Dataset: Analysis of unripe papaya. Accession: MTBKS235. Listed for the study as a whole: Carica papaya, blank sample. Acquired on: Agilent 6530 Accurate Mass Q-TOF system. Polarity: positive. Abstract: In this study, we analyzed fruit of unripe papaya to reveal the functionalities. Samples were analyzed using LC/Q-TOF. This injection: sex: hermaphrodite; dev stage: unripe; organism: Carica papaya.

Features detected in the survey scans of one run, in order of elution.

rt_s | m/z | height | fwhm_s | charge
2280 | 115.086 | 1.9e3 | 17 | -
2280 | 391.283 | 1.6e3 | 17 | -
2280 | 246.241 | 1.2e3 | 5 | -
2282 | 408.308 | 1.8e3 | 6 | -
2283 | 924.014 | 2.3e3 | 21 | -
2284 | 228.194 | 1.1e3 | 8 | -
2285 | 572.432 | 2.3e3 | 14 | -
2285 | 274.274 | 1.8e3 | 11 | -
2285 | 368.426 | 1.3e3 | 1 | -
2285 | 246.240 | 1.2e3 | 2 | -
2285 | 239.129 | 1.6e3 | 6 | -
2286 | 115.086 | 1.9e3 | 20 | -
2287 | 616.463 | 1.7e3 | 8 | 1
2287 | 163.075 | 1.6e3 | 29 | -
2287 | 748.037 | 1.5e3 | 21 | -
2288 | 368.423 | 1.8e3 | 22 | -
2288 | 424.356 | 1.1e3 | 5 | -
2288 | 141.113 | 1.3e3 | 15 | -
2288 | 246.244 | 1.2e3 | 2 | -
2289 | 218.210 | 1.9e3 | 10 | -
2289 | 408.308 | 1.6e3 | 2 | -
2290 | 274.272 | 1.8e3 | 9 | -
2290 | 391.288 | 1.3e3 | 3 | -
2290 | 352.306 | 1.8e3 | 5 | -
2291 | 572.433 | 2.0e3 | 2 | 1
2291 | 660.487 | 1.2e3 | 11 | -
2292 | 427.377 | 1.9e3 | 32 | -
2292 | 572.430 | 1.8e3 | 1 | -
2293 | 408.306 | 1.4e3 | 3 | -
2294 | 391.283 | 1.8e3 | 8 | -
2294 | 274.273 | 1.7e3 | 15 | -
2296 | 694.140 | 2.0e3 | 21 | -
2296 | 924.008 | 1.8e3 | 2 | -
2296 | 239.128 | 1.7e3 | 24 | -
2297 | 341.300 | 1.2e3 | 2 | -
2297 | 142.098 | 1.1e3 | 3 | -
2298 | 700.546 | 1.1e3 | 5 | -
2299 | 748.037 | 1.6e3 | 10 | -
2299 | 399.328 | 1.2e3 | 3 | -
2299 | 352.306 | 1.4e3 | 10 | -
2300 | 228.195 | 1.2e3 | 9 | -
2300 | 617.460 | 1.2e3 | 3 | -
2301 | 572.434 | 2.1e3 | 24 | -
2301 | 399.324 | 1.3e3 | 4 | -
2301 | 417.335 | 1.7e3 | 8 | -
2301 | 142.099 | 1.3e3 | 3 | -
2301 | 141.113 | 1.1e3 | 4 | -
2303 | 391.282 | 1.4e3 | 4 | -
2304 | 158.963 | 1.5e3 | 12 | -
2305 | 748.037 | 1.7e3 | 9 | -
2305 | 163.074 | 1.8e3 | 15 | -
2305 | 246.242 | 1.4e3 | 17 | -
2307 | 408.311 | 1.7e3 | 10 | -
2309 | 694.136 | 1.8e3 | 3 | -
2309 | 158.964 | 1.3e3 | 10 | -
2311 | 218.211 | 1.8e3 | 21 | -
2312 | 274.273 | 2.3e3 | 5 | -
2313 | 239.128 | 1.7e3 | 9 | -
2313 | 396.331 | 2.3e3 | 20 | 1
2313 | 352.306 | 1.6e3 | 20 | -
2314 | 694.137 | 1.9e3 | 2 | 1
2314 | 408.309 | 1.8e3 | 15 | -
2314 | 924.018 | 1.8e3 | 2 | -
2317 | 218.211 | 1.8e3 | 11 | -
2319 | 616.458 | 1.7e3 | 4 | -
2320 | 246.241 | 1.2e3 | 11 | -
2320 | 396.333 | 2.1e3 | 8 | -
2321 | 141.112 | 1.2e3 | 8 | -
2321 | 239.129 | 1.5e3 | 8 | -
2322 | 660.493 | 1.2e3 | 6 | -
2324 | 488.392 | 1.5e3 | 19 | -
2324 | 663.454 | 2.1e3 | 7 | -
2325 | 427.376 | 1.6e3 | 8 | -
2326 | 391.285 | 1.4e3 | 7 | -
2326 | 274.273 | 2.0e3 | 20 | -
2327 | 158.963 | 1.2e3 | 12 | -
2328 | 616.463 | 1.6e3 | 36 | -
2328 | 218.210 | 1.9e3 | 10 | -
2329 | 163.075 | 1.7e3 | 14 | -
2329 | 142.098 | 1.4e3 | 30 | -
2329 | 368.422 | 1.4e3 | 5 | -
2330 | 246.243 | 1.2e3 | 3 | -
2331 | 239.129 | 1.6e3 | 14 | -
2331 | 391.288 | 1.2e3 | 2 | -
2331 | 396.331 | 2.2e3 | 55 | -
2332 | 193.143 | 1.2e3 | 41 | -
2333 | 163.075 | 1.6e3 | 9 | -
2333 | 427.379 | 1.5e3 | 2 | -
2333 | 924.013 | 2.1e3 | 18 | -
2333 | 391.283 | 1.7e3 | 12 | -
2334 | 408.307 | 1.8e3 | 4 | -
2336 | 572.434 | 2.4e3 | 27 | -
2336 | 427.378 | 1.7e3 | 8 | -
2336 | 408.307 | 1.5e3 | 2 | -
2338 | 484.384 | 2.3e3 | 9 | -
2338 | 408.313 | 1.4e3 | 4 | -
2339 | 274.271 | 1.8e3 | 3 | -
2340 | 352.305 | 1.8e3 | 24 | -
2340 | 660.487 | 1.3e3 | 4 | -
2342 | 572.432 | 2.2e3 | 10 | -
2342 | 158.964 | 1.5e3 | 10 | -
2342 | 424.357 | 1.2e3 | 10 | -
2346 | 688.500 | 1.2e3 | 9 | -
2348 | 427.375 | 1.7e3 | 13 | -
2349 | 391.282 | 1.4e3 | 8 | -
2350 | 391.288 | 1.2e3 | 4 | -
2351 | 924.015 | 2.1e3 | 21 | -
2351 | 218.211 | 1.7e3 | 9 | -
2352 | 239.129 | 1.5e3 | 6 | -
2352 | 694.140 | 2.0e3 | 18 | -
2353 | 660.491 | 1.2e3 | 5 | -
2353 | 748.039 | 1.6e3 | 21 | -
2354 | 158.962 | 1.3e3 | 2 | -
2354 | 664.457 | 2.7e3 | 20 | -
2355 | 396.334 | 1.7e3 | 2 | -
2356 | 616.460 | 1.6e3 | 5 | -
2356 | 440.357 | 2.2e3 | 32 | -
2357 | 572.435 | 1.9e3 | 10 | -
2358 | 391.285 | 1.7e3 | 1 | -
2358 | 239.130 | 1.4e3 | 5 | -
2359 | 616.467 | 1.4e3 | 4 | -
2359 | 764.522 | 2.3e3 | 35 | -
2359 | 218.212 | 1.7e3 | 7 | -
2359 | 246.241 | 1.3e3 | 7 | -
2359 | 158.963 | 1.4e3 | 2 | -
2361 | 142.098 | 1.3e3 | 5 | -
2362 | 664.457 | 2.2e3 | 18 | -
2362 | 427.377 | 1.8e3 | 20 | -
2362 | 408.310 | 1.4e3 | 8 | -
2362 | 660.491 | 1.2e3 | 12 | -
2363 | 612.502 | 1.2e3 | 4 | -
2364 | 391.285 | 1.5e3 | 16 | -
2364 | 612.507 | 1.2e3 | 2 | -
2364 | 142.097 | 1.2e3 | 9 | -
2365 | 484.383 | 2.2e3 | 100 | -
2366 | 239.126 | 1.2e3 | 2 | -
2366 | 572.435 | 1.9e3 | 23 | -
2367 | 239.129 | 1.7e3 | 15 | -
2369 | 502.408 | 1.6e3 | 16 | -
2369 | 664.461 | 1.8e3 | 2 | -
2371 | 408.309 | 1.7e3 | 5 | -
2372 | 193.143 | 1.3e3 | 6 | -
2372 | 424.283 | 1.2e3 | 8 | -
2373 | 524.451 | 1.3e3 | 9 | -
2373 | 660.488 | 1.2e3 | 4 | -
2373 | 239.126 | 1.3e3 | 2 | -
2374 | 218.210 | 1.8e3 | 14 | -
2374 | 163.075 | 1.6e3 | 26 | -
2374 | 748.037 | 1.7e3 | 21 | -
2374 | 424.358 | 1.2e3 | 5 | -
2374 | 246.242 | 1.3e3 | 13 | -
2374 | 924.015 | 2.2e3 | 21 | -
2375 | 408.310 | 1.6e3 | 1 | -
2375 | 694.141 | 2.1e3 | 21 | -
2375 | 142.097 | 1.3e3 | 9 | -
2376 | 274.273 | 1.8e3 | 20 | -
2376 | 158.963 | 1.4e3 | 17 | -
2376 | 239.130 | 1.5e3 | 2 | -
2377 | 352.306 | 1.4e3 | 20 | -
2377 | 408.310 | 1.6e3 | 1 | -
2378 | 436.396 | 1.4e3 | 8 | -
2378 | 239.126 | 1.7e3 | 3 | -
2379 | 218.212 | 1.3e3 | 2 | -
2380 | 660.490 | 1.2e3 | 6 | -
2380 | 246.243 | 1.2e3 | 3 | -
2380 | 924.014 | 2.0e3 | 20 | -
2380 | 480.425 | 1.3e3 | 10 | -
2381 | 427.380 | 1.4e3 | 2 | -
2381 | 228.196 | 1.2e3 | 6 | -
2382 | 408.308 | 1.7e3 | 6 | -
2382 | 694.135 | 1.5e3 | 2 | -
2384 | 392.371 | 1.2e3 | 5 | -
2385 | 239.129 | 1.4e3 | 1 | -
2385 | 506.370 | 1.1e3 | 7 | -
2386 | 158.963 | 1.2e3 | 9 | -
2388 | 440.357 | 2.3e3 | 79 | -
2388 | 396.331 | 2.1e3 | 12 | -
2388 | 427.375 | 1.7e3 | 15 | -
2388 | 218.213 | 1.5e3 | 2 | -
2389 | 528.414 | 1.8e3 | 3 | -
2390 | 352.304 | 1.6e3 | 14 | -
2390 | 239.132 | 1.4e3 | 3 | -
2391 | 391.284 | 1.7e3 | 21 | -
2391 | 748.037 | 1.6e3 | 20 | -
2391 | 616.469 | 1.3e3 | 3 | -
2391 | 239.127 | 1.2e3 | 5 | -
2392 | 274.273 | 1.9e3 | 15 | -
2392 | 660.491 | 1.2e3 | 24 | -
2393 | 163.075 | 1.6e3 | 21 | -
2393 | 158.963 | 1.3e3 | 9 | -
2394 | 616.463 | 1.9e3 | 16 | -
2394 | 239.130 | 1.4e3 | 9 | -
2397 | 142.100 | 1.2e3 | 3 | -
2398 | 391.282 | 1.6e3 | 4 | -
2399 | 408.310 | 1.8e3 | 10 | -
2399 | 158.964 | 1.6e3 | 2 | -
2400 | 239.126 | 1.5e3 | 5 | -
2402 | 218.212 | 1.5e3 | 2 | -
2403 | 748.039 | 1.6e3 | 18 | -
2403 | 239.132 | 1.2e3 | 3 | -
2403 | 246.243 | 1.3e3 | 3 | -
2405 | 142.097 | 1.3e3 | 30 | -
2406 | 408.309 | 1.9e3 | 17 | -
2407 | 572.436 | 1.9e3 | 95 | -
2407 | 158.963 | 1.4e3 | 11 | -
2410 | 274.273 | 2.1e3 | 21 | -
2411 | 141.113 | 1.3e3 | 11 | -
2411 | 616.463 | 1.6e3 | 32 | -
2412 | 424.358 | 1.1e3 | 12 | -
2412 | 512.413 | 1.3e3 | 2 | -
2413 | 396.331 | 2.3e3 | 69 | -
2414 | 115.086 | 2.6e3 | 146 | -
2414 | 158.962 | 1.4e3 | 3 | -
2414 | 924.015 | 2.2e3 | 20 | -
2414 | 261.110 | 1.3e3 | 8 | -
2415 | 239.130 | 1.3e3 | 8 | -
2418 | 163.074 | 1.5e3 | 22 | -
2418 | 600.453 | 1.2e3 | 11 | -
2418 | 218.210 | 1.8e3 | 19 | -
2418 | 352.304 | 1.3e3 | 8 | -
2419 | 141.113 | 1.3e3 | 2 | -
2420 | 246.242 | 1.3e3 | 15 | -
2421 | 694.141 | 2.4e3 | 21 | -
2421 | 748.034 | 1.5e3 | 4 | -
2421 | 371.314 | 1.6e3 | 7 | -
2424 | 528.410 | 2.3e3 | 160 | 1
2425 | 408.309 | 1.6e3 | 11 | -
2425 | 352.304 | 1.5e3 | 7 | -
2427 | 239.129 | 1.3e3 | 7 | -
2428 | 694.141 | 2.2e3 | 20 | 1
2429 | 230.247 | 1.2e3 | 4 | -
2429 | 218.210 | 2.0e3 | 20 | -
2429 | 279.159 | 1.7e3 | 5 | -
2430 | 803.540 | 1.3e3 | 4 | -
2430 | 436.344 | 1.3e3 | 2 | -
2430 | 352.306 | 1.5e3 | 17 | -
2431 | 429.239 | 1.3e3 | 8 | -
2432 | 158.964 | 1.5e3 | 20 | -
2432 | 436.347 | 1.2e3 | 4 | -
2432 | 660.490 | 1.2e3 | 21 | -
2432 | 246.242 | 1.2e3 | 5 | -
2433 | 113.132 | 1.2e3 | 10 | -
2434 | 748.037 | 1.8e3 | 20 | -
2434 | 484.386 | 1.9e3 | 2 | -
2435 | 163.077 | 1.1e3 | 2 | -
2438 | 924.016 | 2.0e3 | 20 | -
2439 | 163.074 | 1.2e3 | 14 | -
2439 | 185.112 | 1.2e3 | 1 | -
2440 | 408.312 | 1.5e3 | 4 | -
2441 | 141.112 | 1.2e3 | 4 | -
2443 | 458.418 | 1.4e3 | 4 | -
2444 | 230.245 | 1.1e3 | 4 | -
2445 | 352.304 | 1.6e3 | 16 | -
2445 | 748.034 | 1.5e3 | 3 | -
2445 | 429.383 | 1.5e3 | 9 | -
2447 | 465.337 | 1.3e3 | 13 | -
2447 | 616.462 | 1.6e3 | 8 | -
2447 | 445.406 | 2.5e3 | 13 | -
2448 | 158.963 | 1.2e3 | 12 | -
2448 | 450.363 | 2.3e3 | 15 | -
2448 | 185.116 | 1.9e3 | 12 | -
2449 | 274.273 | 1.7e3 | 10 | -
2450 | 458.419 | 1.6e3 | 9 | -
2452 | 246.241 | 1.5e3 | 11 | -
2453 | 261.109 | 1.1e3 | 2 | -
2453 | 472.435 | 2.8e3 | 18 | -
2454 | 458.417 | 1.2e3 | 2 | -
2455 | 424.280 | 1.1e3 | 11 | -
2457 | 60.045 | 2.2e3 | 20 | -
2458 | 500.466 | 2.7e3 | 8 | -
2458 | 131.162 | 1.8e3 | 12 | -
2459 | 274.271 | 1.5e3 | 2 | -
2459 | 408.308 | 1.8e3 | 20 | -
2460 | 218.210 | 2.3e3 | 10 | -
2460 | 616.462 | 1.3e3 | 22 | -
2460 | 464.369 | 1.2e3 | 3 | -
2461 | 924.015 | 2.1e3 | 21 | -
2461 | 158.964 | 1.2e3 | 8 | -
2463 | 748.037 | 1.6e3 | 17 | -
2463 | 450.363 | 1.2e3 | 9 | -
2464 | 111.091 | 2.0e3 | 9 | -
2464 | 274.274 | 2.3e3 | 5 | -
2465 | 694.141 | 1.9e3 | 20 | -
2465 | 246.241 | 1.6e3 | 8 | -
2465 | 182.189 | 2.8e3 | 15 | -
2465 | 102.127 | 2.4e3 | 16 | -
2466 | 396.331 | 1.2e3 | 8 | -
2466 | 261.110 | 1.7e3 | 6 | -
2467 | 124.087 | 1.2e3 | 3 | -
2468 | 694.140 | 1.9e3 | 20 | -
2468 | 158.963 | 1.4e3 | 20 | -
2470 | 97.076 | 2.1e3 | 16 | -
2470 | 218.210 | 1.8e3 | 21 | -
2470 | 748.037 | 1.7e3 | 21 | -
2471 | 188.200 | 2.3e3 | 13 | -
2473 | 218.213 | 1.2e3 | 3 | -
2473 | 305.302 | 1.4e3 | 3 | -
2473 | 284.332 | 1.2e3 | 2 | -
2474 | 924.014 | 2.3e3 | 21 | -
2475 | 284.329 | 1.4e3 | 2 | -
2475 | 246.244 | 1.4e3 | 1 | -
2476 | 484.382 | 1.7e3 | 6 | -
2476 | 155.129 | 1.8e3 | 7 | -
2476 | 459.486 | 1.4e3 | 4 | -
2477 | 214.251 | 1.8e3 | 11 | -
2477 | 616.462 | 1.2e3 | 6 | -
2478 | 450.361 | 1.2e3 | 16 | -
2480 | 332.330 | 1.5e3 | 6 | -
2480 | 246.242 | 1.2e3 | 3 | -
2482 | 339.341 | 1.2e3 | 4 | -
2482 | 484.383 | 2.0e3 | 24 | -
2482 | 141.113 | 1.2e3 | 11 | -
2483 | 258.278 | 1.6e3 | 10 | -
2483 | 396.331 | 1.3e3 | 20 | -
2484 | 408.309 | 1.8e3 | 21 | -
2485 | 340.392 | 1.5e3 | 6 | -
2486 | 246.242 | 1.4e3 | 3 | -
2486 | 274.273 | 2.3e3 | 20 | -
2488 | 246.241 | 1.2e3 | 6 | -
2489 | 285.332 | 1.3e3 | 4 | -
2489 | 396.334 | 1.2e3 | 2 | -
2489 | 368.424 | 2.2e3 | 40 | -
2489 | 924.018 | 1.5e3 | 3 | -
2489 | 616.460 | 1.1e3 | 7 | -
2490 | 304.297 | 1.8e3 | 1 | -
2491 | 332.330 | 3.0e3 | 17 | -
2491 | 408.310 | 1.7e3 | 5 | -
2491 | 314.283 | 1.7e3 | 1 | -
2491 | 340.393 | 2.7e3 | 19 | -
2492 | 304.299 | 1.6e3 | 5 | -
2492 | 924.014 | 2.1e3 | 21 | -
2492 | 274.275 | 1.5e3 | 6 | -
2492 | 239.130 | 1.4e3 | 14 | -
2492 | 185.104 | 1.3e3 | 1 | -
2492 | 115.086 | 1.2e3 | 14 | -
2493 | 215.124 | 2.6e3 | 30 | -
2493 | 444.392 | 1.2e3 | 9 | -
2493 | 413.265 | 1.7e3 | 27 | -
2494 | 141.113 | 1.2e3 | 16 | -
2494 | 402.356 | 1.5e3 | 14 | -
2495 | 314.284 | 1.5e3 | 4 | -
2495 | 285.333 | 2.0e3 | 6 | -
2497 | 748.038 | 1.5e3 | 21 | -
2497 | 616.463 | 1.2e3 | 10 | -
2498 | 185.102 | 1.1e3 | 4 | -
2499 | 408.309 | 2.0e3 | 19 | -
2499 | 158.964 | 1.5e3 | 13 | -
2499 | 262.113 | 1.2e3 | 12 | -
2499 | 391.284 | 1.5e3 | 21 | -
2499 | 312.361 | 2.3e3 | 21 | -
2499 | 314.286 | 1.7e3 | 2 | -
2499 | 444.392 | 1.2e3 | 5 | -
2500 | 246.242 | 1.2e3 | 12 | -
2501 | 368.423 | 1.6e3 | 10 | -
2502 | 528.410 | 1.8e3 | 30 | -
2502 | 314.282 | 1.2e3 | 4 | -
2504 | 338.338 | 1.5e3 | 2 | -
2504 | 396.331 | 1.5e3 | 31 | -
2504 | 484.387 | 1.3e3 | 3 | -
2504 | 285.333 | 2.0e3 | 12 | -
2504 | 185.105 | 1.5e3 | 2 | -
2505 | 484.382 | 1.5e3 | 7 | -
2505 | 694.141 | 1.9e3 | 21 | -
2505 | 440.357 | 1.6e3 | 35 | -
2506 | 102.084 | 1.4e3 | 7 | -
2506 | 185.100 | 1.4e3 | 2 | -
2507 | 616.459 | 1.3e3 | 8 | -
2507 | 440.359 | 1.3e3 | 5 | -
2508 | 274.273 | 2.0e3 | 16 | -
2508 | 218.210 | 1.5e3 | 15 | -
2508 | 616.466 | 1.1e3 | 3 | -
2509 | 528.409 | 1.6e3 | 12 | -
2509 | 230.245 | 1.4e3 | 1 | -
2509 | 352.303 | 1.3e3 | 11 | -
2510 | 572.435 | 1.3e3 | 20 | -
2510 | 391.283 | 1.5e3 | 17 | -
2510 | 239.130 | 1.4e3 | 4 | -
2511 | 239.126 | 1.4e3 | 2 | -
2511 | 274.273 | 1.2e3 | 4 | -
2511 | 185.096 | 1.9e3 | 6 | -
2511 | 215.125 | 2.2e3 | 16 | -
2512 | 228.197 | 1.1e3 | 3 | -
2512 | 440.358 | 1.6e3 | 16 | -
2513 | 157.075 | 1.2e3 | 7 | -
2514 | 408.308 | 1.7e3 | 6 | -
2514 | 924.014 | 2.1e3 | 21 | -
2514 | 427.378 | 1.7e3 | 9 | -
2515 | 238.182 | 1.8e3 | 3 | -
2515 | 694.140 | 1.7e3 | 20 | -
2516 | 98.061 | 1.9e3 | 18 | -
2516 | 228.193 | 1.3e3 | 2 | -
2516 | 484.384 | 1.6e3 | 16 | -
2517 | 274.271 | 1.3e3 | 3 | -
2517 | 616.464 | 1.3e3 | 12 | -
2519 | 475.352 | 2.6e3 | 13 | 1
2519 | 338.340 | 1.6e3 | 24 | -
2519 | 102.087 | 1.9e3 | 6 | -
2519 | 158.965 | 1.3e3 | 7 | -
2519 | 239.127 | 1.6e3 | 5 | -
2520 | 408.308 | 1.5e3 | 13 | -
